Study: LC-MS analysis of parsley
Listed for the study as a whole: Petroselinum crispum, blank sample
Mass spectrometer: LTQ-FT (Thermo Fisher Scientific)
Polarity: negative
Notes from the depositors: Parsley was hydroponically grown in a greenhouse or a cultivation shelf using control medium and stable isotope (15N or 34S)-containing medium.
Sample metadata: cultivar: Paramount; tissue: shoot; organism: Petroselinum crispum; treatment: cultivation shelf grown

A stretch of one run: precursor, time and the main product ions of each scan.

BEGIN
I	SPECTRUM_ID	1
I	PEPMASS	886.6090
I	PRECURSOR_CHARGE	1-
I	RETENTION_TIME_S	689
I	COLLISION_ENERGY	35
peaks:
464.8214(8), 466.4149(17), 548.5304(28), 550.6202(37), 631.8294(6), 632.4583(15),
634.3714(79), 635.4669(3), 673.5654(4), 716.3480(46), 718.3226(100), 743.6986(5),
800.2199(26), 801.8865(32), 802.5567(89)
END

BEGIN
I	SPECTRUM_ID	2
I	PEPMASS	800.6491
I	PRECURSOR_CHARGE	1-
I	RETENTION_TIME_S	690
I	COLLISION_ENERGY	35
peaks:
546.4810(7), 548.0482(10), 548.6565(68), 630.5648(7), 632.3616(100), 714.4171(10),
715.8064(19), 716.4223(90)
END

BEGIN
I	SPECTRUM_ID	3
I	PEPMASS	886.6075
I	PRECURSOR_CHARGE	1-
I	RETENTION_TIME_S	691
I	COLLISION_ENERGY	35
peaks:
380.9312(8), 464.4531(4), 466.6877(5), 548.4385(17), 550.4720(31), 632.2734(36),
633.1428(15), 634.2878(26), 666.1281(8), 716.4575(24), 717.4492(25), 718.3488(79),
734.8226(4), 799.0472(4), 800.2382(12), 801.0869(11), 802.2662(100), 839.6696(6)
END

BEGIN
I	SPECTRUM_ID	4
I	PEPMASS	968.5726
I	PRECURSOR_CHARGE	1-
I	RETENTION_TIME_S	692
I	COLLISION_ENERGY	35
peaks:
464.4470(4), 548.5146(28), 629.8572(6), 632.3214(52), 632.9594(9), 700.5906(9),
714.4479(7), 716.3523(100), 798.2426(11), 799.7844(46), 800.4293(84), 883.3920(42),
884.2376(87), 922.8350(5), 926.3549(7)
END

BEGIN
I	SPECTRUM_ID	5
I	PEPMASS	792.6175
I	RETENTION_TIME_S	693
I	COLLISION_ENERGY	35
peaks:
456.8022(8), 538.1854(4), 540.3086(50), 622.1952(15), 623.9796(14), 624.6045(42),
662.4526(4), 706.3710(6), 708.3522(100)
END

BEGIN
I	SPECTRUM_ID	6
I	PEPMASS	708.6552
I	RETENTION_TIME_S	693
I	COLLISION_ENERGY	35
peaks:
370.7390(4), 454.4191(9), 455.9817(7), 456.6995(19), 464.5250(5), 538.2996(10),
538.9697(4), 540.4100(68), 622.4241(7), 623.7010(12), 624.5208(100)
END

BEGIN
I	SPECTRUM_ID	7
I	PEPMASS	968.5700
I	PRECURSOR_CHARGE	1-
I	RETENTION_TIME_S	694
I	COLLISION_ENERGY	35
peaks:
380.7083(10), 464.6556(4), 548.0116(8), 548.7749(25), 630.3069(4), 632.4151(32),
713.7184(4), 716.0894(45), 716.7953(15), 797.9442(4), 798.6345(6), 800.2021(100),
882.0113(7), 883.1275(10), 883.9799(23), 884.5930(23)
END

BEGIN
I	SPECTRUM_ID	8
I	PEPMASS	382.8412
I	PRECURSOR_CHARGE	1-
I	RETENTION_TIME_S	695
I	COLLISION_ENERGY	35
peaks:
128.9216(12), 212.9529(3), 214.9671(4), 296.7611(38), 298.7782(100)
END

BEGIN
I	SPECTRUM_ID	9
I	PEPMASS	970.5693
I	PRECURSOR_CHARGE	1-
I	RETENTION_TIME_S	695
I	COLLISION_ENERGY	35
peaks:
380.9307(6), 462.6740(5), 464.7693(4), 548.3298(37), 550.6384(10), 632.4091(29),
634.3018(38), 716.2258(30), 717.4541(21), 718.3835(70), 798.8376(9), 800.1206(17),
801.5098(62), 802.2442(100), 883.9460(4), 885.4291(30), 886.3185(53)
END

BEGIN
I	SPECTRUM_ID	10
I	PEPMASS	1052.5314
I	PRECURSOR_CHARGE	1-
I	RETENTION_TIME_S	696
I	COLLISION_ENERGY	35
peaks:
716.6375(67), 800.2283(88), 883.2052(100)
END

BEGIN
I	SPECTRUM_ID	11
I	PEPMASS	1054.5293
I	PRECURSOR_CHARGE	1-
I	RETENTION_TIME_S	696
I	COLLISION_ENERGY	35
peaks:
632.6185(33), 634.2230(13), 718.2382(31), 799.9557(64), 800.6108(10), 860.3790(18),
885.9080(17), 970.1670(100)
END

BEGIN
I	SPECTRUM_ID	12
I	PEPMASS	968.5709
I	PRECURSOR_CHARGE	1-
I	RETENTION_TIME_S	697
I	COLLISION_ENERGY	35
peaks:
380.7424(3), 546.9179(5), 548.4791(26), 630.6486(7), 632.4105(56), 715.6104(19),
716.3935(59), 798.4623(11), 799.7083(19), 800.3277(70), 882.8448(9), 884.0526(100),
884.9661(9), 922.2099(7)
END

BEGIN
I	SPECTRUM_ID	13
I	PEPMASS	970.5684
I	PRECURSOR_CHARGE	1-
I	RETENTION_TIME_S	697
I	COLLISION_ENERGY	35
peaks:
382.7198(5), 464.1833(8), 466.5043(5), 548.4493(46), 550.7895(9), 632.3027(37),
634.3634(58), 635.0400(8), 717.5510(7), 718.3340(84), 800.2047(26), 801.0369(11),
802.3648(100), 839.5768(17), 882.9371(14), 884.3735(8), 885.5975(96), 886.3811(16)
END

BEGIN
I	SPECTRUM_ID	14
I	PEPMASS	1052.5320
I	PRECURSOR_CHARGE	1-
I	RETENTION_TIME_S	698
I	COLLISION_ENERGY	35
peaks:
800.5886(60), 1009.8855(100), 1024.7998(32)
END

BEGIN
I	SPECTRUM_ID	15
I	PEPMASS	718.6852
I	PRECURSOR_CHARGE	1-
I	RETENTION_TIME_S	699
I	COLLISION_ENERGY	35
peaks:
382.6655(13), 464.5467(21), 466.5529(35), 548.6187(27), 550.4746(69), 588.8295(8),
632.4296(16), 633.7959(24), 634.5892(100), 672.6334(4)
END

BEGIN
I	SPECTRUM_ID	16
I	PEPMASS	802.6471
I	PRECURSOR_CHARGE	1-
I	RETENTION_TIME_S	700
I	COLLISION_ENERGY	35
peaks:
380.9275(23), 382.7480(13), 464.6950(14), 466.4849(16), 504.2473(6), 548.4207(32),
550.1295(37), 550.7943(37), 588.6862(6), 632.6171(30), 633.7766(28), 634.5470(68),
635.1491(13), 672.7248(11), 716.8610(9), 717.6701(7), 718.3874(100), 756.7261(13)
END

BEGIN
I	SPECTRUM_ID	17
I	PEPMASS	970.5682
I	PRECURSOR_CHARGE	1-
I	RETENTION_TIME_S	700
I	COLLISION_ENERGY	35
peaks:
380.8337(22), 463.9084(50), 548.5403(33), 632.8115(21), 634.4764(40), 715.7090(18),
717.4061(37), 718.1738(21), 761.1815(18), 798.4393(24), 800.2624(48), 801.5964(97),
802.5089(100), 832.5678(21), 839.6917(40), 885.3154(68), 886.2629(62), 923.7890(22)
END

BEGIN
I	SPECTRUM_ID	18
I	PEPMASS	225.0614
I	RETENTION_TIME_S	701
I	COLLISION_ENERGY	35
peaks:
179.0710(100)
END

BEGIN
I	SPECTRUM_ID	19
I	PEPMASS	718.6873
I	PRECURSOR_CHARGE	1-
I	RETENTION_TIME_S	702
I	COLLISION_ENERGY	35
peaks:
366.2214(12), 380.7097(7), 464.4137(5), 466.7926(5), 548.2532(62), 550.6491(100),
576.0707(11), 582.8236(4), 588.8574(20), 605.7228(7), 607.6498(4), 631.7581(4),
633.5675(15), 634.5767(92), 655.0359(11), 672.7872(57), 701.1010(5), 704.1179(41)
END

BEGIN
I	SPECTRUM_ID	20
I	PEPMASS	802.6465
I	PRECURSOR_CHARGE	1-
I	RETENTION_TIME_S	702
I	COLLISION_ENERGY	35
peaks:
382.0056(10), 464.3964(13), 466.2001(7), 548.4516(26), 549.6282(7), 550.5229(19),
556.0215(8), 617.7967(12), 632.0616(34), 632.8508(28), 634.4240(49), 635.2929(8),
636.8533(11), 716.5178(16), 717.8016(71), 718.4489(100), 755.7169(23), 756.4371(14)
END

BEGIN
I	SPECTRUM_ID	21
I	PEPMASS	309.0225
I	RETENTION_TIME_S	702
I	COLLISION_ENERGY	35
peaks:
128.9610(63), 154.1880(100), 221.1079(25), 222.9585(18), 225.1821(39), 233.0148(81),
242.2921(46), 263.0453(51), 266.9642(33), 290.9577(57)
END

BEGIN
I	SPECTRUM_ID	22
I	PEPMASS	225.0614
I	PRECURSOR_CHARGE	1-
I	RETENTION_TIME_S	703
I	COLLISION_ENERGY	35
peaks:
179.0799(100)
END

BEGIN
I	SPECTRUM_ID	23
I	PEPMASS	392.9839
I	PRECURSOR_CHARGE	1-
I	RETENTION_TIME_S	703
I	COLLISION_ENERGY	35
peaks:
165.0718(15), 184.0276(42), 206.9558(12), 208.9519(21), 234.2237(15), 247.1419(16),
261.9193(11), 264.3287(17), 272.9515(10), 309.0316(61), 319.2440(13), 325.2466(11),
331.3303(12), 332.2898(11), 347.0471(100), 375.2649(29), 376.1666(84), 377.1139(47)
END

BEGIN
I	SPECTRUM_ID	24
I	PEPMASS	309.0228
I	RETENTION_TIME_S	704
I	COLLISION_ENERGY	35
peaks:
88.8708(8), 224.8768(12), 231.3914(19), 237.3227(100), 290.8432(58)
END

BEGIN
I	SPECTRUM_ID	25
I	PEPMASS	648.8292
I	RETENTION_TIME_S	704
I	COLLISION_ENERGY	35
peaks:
395.1732(11), 397.2331(5), 465.1055(3), 480.6746(24), 483.1628(7), 516.2266(9),
563.9985(10), 564.9101(100), 592.7112(5), 602.6356(6)
END

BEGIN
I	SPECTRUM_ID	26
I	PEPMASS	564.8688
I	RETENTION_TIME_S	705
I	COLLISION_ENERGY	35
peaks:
219.0894(4), 229.0477(11), 323.0359(9), 355.8969(4), 380.1539(7), 381.0515(56),
384.0595(5), 396.9233(24), 419.1712(5), 444.0270(6), 445.2870(6), 478.4369(7),
480.7164(100), 506.0118(7), 518.8359(31), 529.0295(6), 546.7878(21)
END

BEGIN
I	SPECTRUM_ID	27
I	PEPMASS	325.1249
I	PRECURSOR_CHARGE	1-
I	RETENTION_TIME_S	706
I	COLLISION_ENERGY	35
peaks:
130.8431(13), 131.8845(7), 152.0905(6), 193.0818(40), 195.0141(29), 214.2583(5),
226.9966(4), 241.1298(4), 247.0578(11), 251.1326(3), 253.1273(4), 261.3108(12),
265.2431(100), 281.0356(7), 306.9660(4), 308.3294(42)
END

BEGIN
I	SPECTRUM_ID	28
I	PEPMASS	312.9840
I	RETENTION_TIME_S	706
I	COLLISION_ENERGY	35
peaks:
103.9255(25), 127.0585(14), 128.9430(8), 145.0597(35), 195.0575(4), 228.9148(100),
237.1457(12), 294.3180(9), 295.1221(98), 296.0163(6)
END

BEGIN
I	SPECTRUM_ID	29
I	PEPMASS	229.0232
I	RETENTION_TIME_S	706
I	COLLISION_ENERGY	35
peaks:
144.9833(100)
END

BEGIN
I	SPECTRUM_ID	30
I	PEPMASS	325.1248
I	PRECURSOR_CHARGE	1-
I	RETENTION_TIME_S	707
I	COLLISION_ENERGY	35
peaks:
151.0939(8), 152.0316(5), 170.9595(7), 192.9991(100), 265.2398(91), 268.2502(4),
278.8048(6), 280.2324(8), 293.1790(36), 307.2565(5), 308.1389(7), 309.9685(12)
END

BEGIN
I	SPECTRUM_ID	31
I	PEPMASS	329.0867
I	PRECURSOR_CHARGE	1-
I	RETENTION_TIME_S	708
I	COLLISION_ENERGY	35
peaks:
127.0627(9), 144.9678(100)
END

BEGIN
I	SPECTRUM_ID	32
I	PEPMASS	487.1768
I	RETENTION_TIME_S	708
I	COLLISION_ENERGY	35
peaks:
145.0291(65), 228.9378(4), 341.1878(100), 402.9013(9)
END

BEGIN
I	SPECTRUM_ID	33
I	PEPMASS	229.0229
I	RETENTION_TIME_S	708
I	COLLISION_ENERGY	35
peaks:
144.9777(100)
END

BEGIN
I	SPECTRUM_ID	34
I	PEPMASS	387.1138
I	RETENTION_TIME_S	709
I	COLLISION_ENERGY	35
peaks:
341.1331(100)
END

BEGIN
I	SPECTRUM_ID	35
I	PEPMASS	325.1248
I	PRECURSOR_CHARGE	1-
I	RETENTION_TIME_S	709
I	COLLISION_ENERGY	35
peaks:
113.0028(8), 147.0518(4), 150.9794(16), 163.1732(4), 183.0161(17), 186.8851(4),
192.9996(100), 265.1595(84), 266.9885(19), 281.2221(13), 306.9962(5), 308.0880(13)
END

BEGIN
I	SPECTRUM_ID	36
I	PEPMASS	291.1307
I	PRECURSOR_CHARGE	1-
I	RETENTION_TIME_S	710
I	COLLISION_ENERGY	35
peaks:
128.0336(7), 131.9963(12), 145.0917(60), 159.2056(5), 201.2229(10), 203.8463(7),
207.0469(100), 246.8433(14), 273.0411(67), 273.9514(6)
END

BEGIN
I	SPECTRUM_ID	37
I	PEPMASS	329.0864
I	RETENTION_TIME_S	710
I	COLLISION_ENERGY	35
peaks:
126.9683(10), 145.0694(100)
END

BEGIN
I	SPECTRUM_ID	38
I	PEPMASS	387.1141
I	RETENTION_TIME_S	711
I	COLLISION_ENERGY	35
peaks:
341.1368(100)
END

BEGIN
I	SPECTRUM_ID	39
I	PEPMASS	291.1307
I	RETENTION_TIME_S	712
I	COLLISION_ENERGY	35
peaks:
109.0238(13), 132.0515(12), 145.0330(26), 165.0917(4), 182.1198(6), 192.9825(4),
200.0471(3), 201.0073(16), 207.1311(100), 247.2994(38), 255.0311(3), 257.2009(11),
273.0404(65)
END

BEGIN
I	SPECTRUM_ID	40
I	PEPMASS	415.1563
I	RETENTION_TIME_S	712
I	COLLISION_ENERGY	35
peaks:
326.7077(91), 340.9424(57), 386.8821(100), 398.0225(41)
END

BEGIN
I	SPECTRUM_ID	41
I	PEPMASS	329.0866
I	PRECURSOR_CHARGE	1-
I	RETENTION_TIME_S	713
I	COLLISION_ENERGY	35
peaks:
126.9922(6), 145.0713(100), 146.0708(6)
END

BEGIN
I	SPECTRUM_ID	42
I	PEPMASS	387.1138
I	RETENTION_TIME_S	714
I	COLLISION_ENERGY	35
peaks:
341.1205(100)
END

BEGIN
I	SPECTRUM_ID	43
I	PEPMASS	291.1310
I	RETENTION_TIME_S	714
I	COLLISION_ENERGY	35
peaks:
145.1726(12), 146.9059(4), 159.1922(21), 162.8818(21), 185.0271(8), 190.9080(4),
201.1160(27), 205.1761(7), 207.1835(56), 221.2011(11), 247.2057(94), 273.1199(100),
273.9355(6)
END

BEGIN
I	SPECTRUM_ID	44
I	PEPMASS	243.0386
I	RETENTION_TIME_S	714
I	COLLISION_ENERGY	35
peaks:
118.0680(10), 123.0574(62), 152.8970(100), 183.0916(88), 185.2323(19), 197.0034(37),
207.2448(34), 213.0325(23), 215.0768(6), 224.1953(7)
END

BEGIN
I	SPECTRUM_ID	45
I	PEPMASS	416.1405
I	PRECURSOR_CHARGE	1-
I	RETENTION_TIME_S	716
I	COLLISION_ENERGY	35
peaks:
145.9755(11), 176.9091(22), 207.1964(13), 215.2129(9), 232.9691(100), 245.1544(35),
258.9335(15), 302.3200(79), 326.1319(78), 331.8954(37), 398.0275(28)
END

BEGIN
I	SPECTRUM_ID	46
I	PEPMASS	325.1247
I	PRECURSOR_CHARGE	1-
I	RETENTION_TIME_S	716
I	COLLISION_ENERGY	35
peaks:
131.0054(11), 145.9767(58), 183.0781(44), 237.1189(100), 250.2237(34), 251.2582(9),
307.7352(50), 308.9877(44)
END

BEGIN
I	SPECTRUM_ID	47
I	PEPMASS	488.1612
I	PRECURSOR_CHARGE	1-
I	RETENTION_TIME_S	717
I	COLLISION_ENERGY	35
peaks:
145.1260(10), 146.0508(100), 238.2090(9), 280.9117(37), 315.0396(9), 317.2642(8),
330.3032(8), 341.1896(52), 342.1250(17), 349.8071(9), 352.1927(15), 360.1892(17),
368.1304(15), 370.3002(12), 385.2327(10), 389.6963(35), 442.0893(32)
END

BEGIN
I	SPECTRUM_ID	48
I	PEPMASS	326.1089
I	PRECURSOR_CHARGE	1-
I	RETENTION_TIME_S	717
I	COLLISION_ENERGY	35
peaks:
151.8211(17), 194.2135(8), 250.1964(58), 280.0626(12), 282.3221(30), 308.2741(100)
END

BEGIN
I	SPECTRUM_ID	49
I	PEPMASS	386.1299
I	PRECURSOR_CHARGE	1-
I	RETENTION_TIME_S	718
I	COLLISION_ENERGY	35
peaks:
128.0154(11), 146.0187(100), 239.1429(8)
END

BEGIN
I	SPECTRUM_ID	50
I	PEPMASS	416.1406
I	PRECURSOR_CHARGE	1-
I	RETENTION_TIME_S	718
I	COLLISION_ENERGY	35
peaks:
127.9648(14), 146.1516(20), 149.1761(28), 179.1069(20), 214.9247(100), 232.9701(7),
244.9544(12), 259.0942(45), 329.1804(10), 351.9774(22), 373.0993(11), 398.0598(69)
END

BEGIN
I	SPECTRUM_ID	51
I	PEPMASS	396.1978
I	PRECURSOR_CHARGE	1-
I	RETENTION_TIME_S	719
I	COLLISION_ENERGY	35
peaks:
143.1546(14), 146.0960(30), 238.9948(15), 260.1152(19), 297.9115(100), 353.0567(29),
377.9881(41)
END

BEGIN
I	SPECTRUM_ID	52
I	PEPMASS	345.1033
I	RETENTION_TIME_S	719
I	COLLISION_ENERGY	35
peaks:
159.9839(3), 183.0696(4), 255.1444(4), 256.9766(15), 301.0834(100), 328.2111(4)
END

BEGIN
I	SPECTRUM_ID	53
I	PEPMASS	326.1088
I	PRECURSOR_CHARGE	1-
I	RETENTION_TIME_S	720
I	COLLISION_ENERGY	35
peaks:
170.1515(14), 182.8702(100), 184.2217(12), 197.1844(42), 198.1408(7), 250.9159(31)
END

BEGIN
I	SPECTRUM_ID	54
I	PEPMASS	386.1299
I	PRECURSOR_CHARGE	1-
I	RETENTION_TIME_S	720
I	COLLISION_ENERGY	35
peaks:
128.0677(9), 145.9572(100), 238.9674(10), 368.1169(5)
END

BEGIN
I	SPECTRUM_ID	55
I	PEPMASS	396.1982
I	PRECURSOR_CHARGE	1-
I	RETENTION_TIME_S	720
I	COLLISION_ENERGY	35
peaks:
145.8947(80), 146.8627(30), 176.9993(7), 239.1503(36), 298.3182(100), 316.2160(10),
337.4083(24), 352.7216(87), 378.1367(53), 379.2569(17)
END

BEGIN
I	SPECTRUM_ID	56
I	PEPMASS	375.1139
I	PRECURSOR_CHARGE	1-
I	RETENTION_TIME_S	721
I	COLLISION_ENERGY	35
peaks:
152.0151(54), 167.2018(9), 192.9497(18), 195.0837(100), 239.2239(51), 242.0216(75),
285.2875(17), 291.1687(10), 315.1891(21), 321.0023(10), 329.3340(32), 330.9742(19),
332.3802(20), 348.2529(9), 355.0158(8), 357.2524(37)
END

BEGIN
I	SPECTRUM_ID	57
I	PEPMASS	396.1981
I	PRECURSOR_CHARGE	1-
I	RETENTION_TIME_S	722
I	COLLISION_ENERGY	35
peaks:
129.1394(12), 145.8977(100), 172.1811(19), 209.0133(9), 259.9999(15), 308.2029(14),
350.9591(40), 352.9265(4), 359.6705(41), 377.9547(28)
END

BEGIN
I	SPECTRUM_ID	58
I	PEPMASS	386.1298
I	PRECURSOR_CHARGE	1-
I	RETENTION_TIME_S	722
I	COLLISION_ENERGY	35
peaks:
128.0011(13), 146.0180(100), 238.9818(15), 368.1969(5)
END

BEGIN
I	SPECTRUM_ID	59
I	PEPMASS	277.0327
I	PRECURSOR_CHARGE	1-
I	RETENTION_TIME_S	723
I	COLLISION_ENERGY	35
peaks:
78.9259(100), 148.9211(29), 151.1017(6), 192.9560(3), 215.1232(3), 221.1861(11),
239.0011(76)
END

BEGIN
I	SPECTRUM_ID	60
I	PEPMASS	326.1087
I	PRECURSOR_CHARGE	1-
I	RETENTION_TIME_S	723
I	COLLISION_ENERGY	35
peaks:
112.8751(14), 129.0266(6), 130.9137(8), 133.1059(6), 145.0780(62), 146.0028(7),
147.0365(19), 154.1903(10), 183.1151(15), 184.1062(27), 185.1604(9), 220.8050(6),
237.1432(100), 238.0613(13), 255.1021(5), 292.1580(9), 309.0574(21), 309.9979(12)
END

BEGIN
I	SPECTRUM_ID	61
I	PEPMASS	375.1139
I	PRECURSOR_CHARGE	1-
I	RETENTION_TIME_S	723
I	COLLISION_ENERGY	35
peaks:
152.0137(48), 152.9286(6), 159.0809(4), 165.0792(35), 167.0703(12), 193.0718(50),
194.9567(100), 213.1501(6), 242.3013(22), 283.1570(4), 329.0720(17), 331.1001(14),
357.1292(62)
END

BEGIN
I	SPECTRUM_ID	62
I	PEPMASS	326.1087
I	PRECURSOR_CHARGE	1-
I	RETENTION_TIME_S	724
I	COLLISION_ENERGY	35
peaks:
128.0551(8), 145.9459(100)
END

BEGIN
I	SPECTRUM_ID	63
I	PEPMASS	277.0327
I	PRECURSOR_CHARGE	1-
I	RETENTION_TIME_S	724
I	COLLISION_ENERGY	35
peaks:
78.8980(100), 179.0048(3), 209.0723(7), 217.0010(20), 239.1729(49), 241.1262(10),
259.3117(7)
END

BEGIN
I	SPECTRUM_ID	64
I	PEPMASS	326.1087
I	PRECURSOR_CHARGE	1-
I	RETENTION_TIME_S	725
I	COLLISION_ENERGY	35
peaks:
119.1335(28), 128.8559(37), 153.1268(13), 164.9848(8), 169.9695(5), 179.1439(9),
182.8741(31), 184.9899(67), 190.8216(5), 193.0358(22), 226.9710(8), 230.8389(14),
237.1935(80), 281.0566(26), 290.9489(3), 309.2841(100), 313.1917(3)
END

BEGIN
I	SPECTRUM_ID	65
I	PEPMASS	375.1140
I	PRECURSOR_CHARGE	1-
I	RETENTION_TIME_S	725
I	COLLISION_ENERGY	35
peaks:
118.0619(13), 131.1137(6), 152.1072(14), 158.9605(3), 164.9222(12), 174.8784(5),
178.8783(8), 183.9802(10), 185.1106(3), 193.0665(59), 194.9887(100), 236.9949(8),
255.0627(4), 290.9746(4), 311.0038(6), 329.2680(13), 357.0631(19)
END

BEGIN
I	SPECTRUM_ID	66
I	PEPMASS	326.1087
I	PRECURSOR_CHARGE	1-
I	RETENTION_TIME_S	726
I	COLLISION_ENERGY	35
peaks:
127.9624(12), 145.9341(100)
END

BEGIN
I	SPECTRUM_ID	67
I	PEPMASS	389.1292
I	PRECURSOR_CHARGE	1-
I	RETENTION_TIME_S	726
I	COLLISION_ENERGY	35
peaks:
116.9959(4), 207.0300(90), 343.1778(100)
END

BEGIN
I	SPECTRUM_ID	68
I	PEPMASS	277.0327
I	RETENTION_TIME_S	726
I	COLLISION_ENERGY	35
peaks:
78.8296(7), 96.8978(100), 239.1590(4)
END

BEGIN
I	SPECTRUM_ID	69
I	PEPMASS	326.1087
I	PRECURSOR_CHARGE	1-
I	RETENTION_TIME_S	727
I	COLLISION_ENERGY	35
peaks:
100.9366(14), 183.0077(34), 183.9833(84), 185.1804(15), 196.9259(15), 198.0043(39),
198.9953(71), 213.0571(31), 237.2430(15), 255.0043(16), 283.1926(19), 284.1001(20),
291.3092(21), 296.9808(17), 309.0301(100), 309.8846(19)
END

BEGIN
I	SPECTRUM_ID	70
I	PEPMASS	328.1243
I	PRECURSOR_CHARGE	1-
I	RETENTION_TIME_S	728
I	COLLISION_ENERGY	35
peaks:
128.0654(6), 146.0273(100)
END

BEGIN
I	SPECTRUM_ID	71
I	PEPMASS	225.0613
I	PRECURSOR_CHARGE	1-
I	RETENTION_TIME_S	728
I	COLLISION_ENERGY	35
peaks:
181.0181(100)
END

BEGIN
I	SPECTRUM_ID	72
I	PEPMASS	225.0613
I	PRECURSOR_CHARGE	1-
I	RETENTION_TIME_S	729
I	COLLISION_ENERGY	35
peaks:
181.0105(100)
END

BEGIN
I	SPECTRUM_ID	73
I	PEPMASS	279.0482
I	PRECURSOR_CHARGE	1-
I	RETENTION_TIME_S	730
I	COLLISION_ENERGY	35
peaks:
78.9671(100), 99.0099(20), 207.0768(14), 233.0710(14), 241.7666(35), 250.9921(10),
261.2359(23)
END

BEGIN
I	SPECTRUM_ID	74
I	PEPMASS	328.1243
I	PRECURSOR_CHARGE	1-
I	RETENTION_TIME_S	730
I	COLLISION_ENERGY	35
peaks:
121.0597(9), 127.8955(17), 129.0435(6), 146.0224(100), 147.1053(91), 157.1160(4),
164.8870(4), 192.8950(3), 239.0201(5), 245.1064(3), 257.0454(3), 293.3495(3),
311.0413(33)
END
